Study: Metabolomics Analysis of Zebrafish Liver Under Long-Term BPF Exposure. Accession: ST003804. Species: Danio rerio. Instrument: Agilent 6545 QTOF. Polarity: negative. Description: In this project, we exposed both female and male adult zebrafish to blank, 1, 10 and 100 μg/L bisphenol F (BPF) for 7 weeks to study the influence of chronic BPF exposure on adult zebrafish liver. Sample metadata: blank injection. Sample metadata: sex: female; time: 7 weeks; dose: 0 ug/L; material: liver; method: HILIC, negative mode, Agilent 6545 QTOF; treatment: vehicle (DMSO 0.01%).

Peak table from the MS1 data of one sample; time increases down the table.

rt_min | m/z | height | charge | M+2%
7.06 | 157.1 | 3.2e2 | - | -
7.10 | 114.0 | 4.2e2 | - | -
7.11 | 427.1 | 3.5e2 | - | -
7.13 | 280.0 | 3.6e2 | - | -
7.15 | 152.0 | 3.1e2 | - | -
7.25 | 193.0 | 3.6e2 | - | -
7.33 | 191.0 | 3.8e2 | - | -
7.35 | 247.0 | 4.2e2 | - | -
7.36 | 121.0 | 2.7e2 | - | -
7.38 | 106.0 | 3.3e2 | - | -
7.44 | 143.1 | 3.5e2 | - | -
7.48 | 105.9 | 3.3e2 | - | -
7.49 | 307.0 | 4.0e2 | - | -
7.49 | 425.1 | 3.8e2 | - | -
7.53 | 202.0 | 3.6e2 | - | -
7.54 | 315.0 | 3.3e2 | - | -
7.58 | 163.0 | 3.5e2 | - | -
7.59 | 333.1 | 2.9e2 | - | -
7.64 | 272.9 | 2.8e2 | - | -
7.78 | 252.9 | 4.0e2 | - | -
7.78 | 157.1 | 2.8e2 | - | -
7.79 | 237.0 | 3.7e2 | - | -
7.79 | 166.1 | 3.4e2 | - | -
7.83 | 191.0 | 2.8e2 | - | -
7.84 | 445.1 | 3.8e2 | - | -
7.88 | 85.0 | 3.5e2 | - | -
8.01 | 263.0 | 4.0e2 | - | -
8.01 | 163.0 | 3.3e2 | - | -
8.03 | 554.1 | 2.5e2 | - | -
8.06 | 528.0 | 3.0e2 | - | -
8.07 | 83.0 | 4.0e2 | - | -
8.19 | 85.0 | 2.8e2 | - | -
8.24 | 89.0 | 4.3e2 | - | -
8.29 | 123.0 | 3.2e2 | - | -
8.44 | 292.8 | 4.1e2 | - | -
8.59 | 85.0 | 4.0e2 | - | -
8.66 | 97.0 | 3.9e2 | - | -
8.74 | 97.0 | 4.2e2 | - | -
8.99 | 85.0 | 2.4e2 | - | -
9.34 | 191.0 | 3.0e2 | - | -
9.58 | 339.9 | 2.6e2 | - | -
9.60 | 143.1 | 3.4e2 | - | -
9.92 | 293.2 | 3.8e2 | - | -
9.95 | 191.0 | 2.9e2 | - | -
10.11 | 191.0 | 3.1e2 | - | -
10.20 | 157.0 | 2.3e2 | - | -
10.28 | 560.9 | 2.8e2 | - | -
10.48 | 115.1 | 3.5e2 | - | -
10.51 | 339.9 | 3.3e2 | - | -
10.58 | 194.9 | 3.8e2 | - | -
10.69 | 293.2 | 3.6e2 | - | -
10.89 | 116.9 | 3.1e2 | - | -
10.93 | 194.9 | 2.9e2 | - | -
11.11 | 560.9 | 2.5e2 | - | -
11.36 | 293.2 | 3.3e2 | - | -
11.42 | 115.1 | 3.4e2 | - | -
11.74 | 115.1 | 2.9e2 | - | -
12.00 | 133.0 | 3.0e2 | - | -
12.09 | 293.2 | 4.0e2 | - | -
12.14 | 115.1 | 4.0e2 | - | -
12.22 | 157.0 | 2.6e2 | - | -
12.27 | 256.2 | 2.5e2 | - | -
12.45 | 156.9 | 3.1e2 | - | -
12.62 | 133.0 | 2.6e2 | - | -
12.67 | 293.2 | 3.9e2 | - | -
13.00 | 85.0 | 2.4e2 | - | -
13.07 | 133.0 | 2.8e2 | - | -
13.23 | 97.0 | 3.9e2 | - | -
13.28 | 293.2 | 3.6e2 | - | -
13.46 | 115.1 | 2.7e2 | - | -
14.21 | 133.0 | 3.0e2 | - | -
14.82 | 133.0 | 2.7e2 | - | -
15.02 | 115.1 | 2.4e2 | - | -
16.17 | 183.0 | 3.7e2 | - | -
16.20 | 246.0 | 4.3e2 | - | -
16.22 | 325.0 | 3.2e2 | - | -
16.27 | 281.0 | 3.5e2 | - | -
16.28 | 265.0 | 3.6e2 | - | -
16.35 | 196.0 | 3.4e2 | - | -
16.67 | 281.0 | 2.7e2 | - | -
16.85 | 95.0 | 2.6e2 | - | -
16.92 | 246.0 | 2.8e2 | - | -
16.95 | 491.0 | 2.9e2 | - | -
17.02 | 281.0 | 3.4e2 | - | -
17.02 | 325.0 | 3.2e2 | - | -
17.03 | 103.0 | 3.1e2 | - | -
17.05 | 183.0 | 3.3e2 | - | -
17.13 | 265.0 | 2.6e2 | - | -
17.20 | 196.0 | 2.8e2 | - | -
17.27 | 281.0 | 2.5e2 | - | -
17.38 | 103.0 | 3.4e2 | - | -
17.52 | 246.0 | 2.4e2 | - | -
17.53 | 196.0 | 3.3e2 | - | -
17.67 | 103.0 | 2.9e2 | - | -
17.70 | 85.0 | 3.3e2 | - | -
17.75 | 95.0 | 2.9e2 | - | -
17.80 | 281.0 | 2.9e2 | - | -
18.12 | 103.0 | 3.5e2 | - | -
18.17 | 491.0 | 2.5e2 | - | -
18.20 | 325.0 | 3.0e2 | - | -
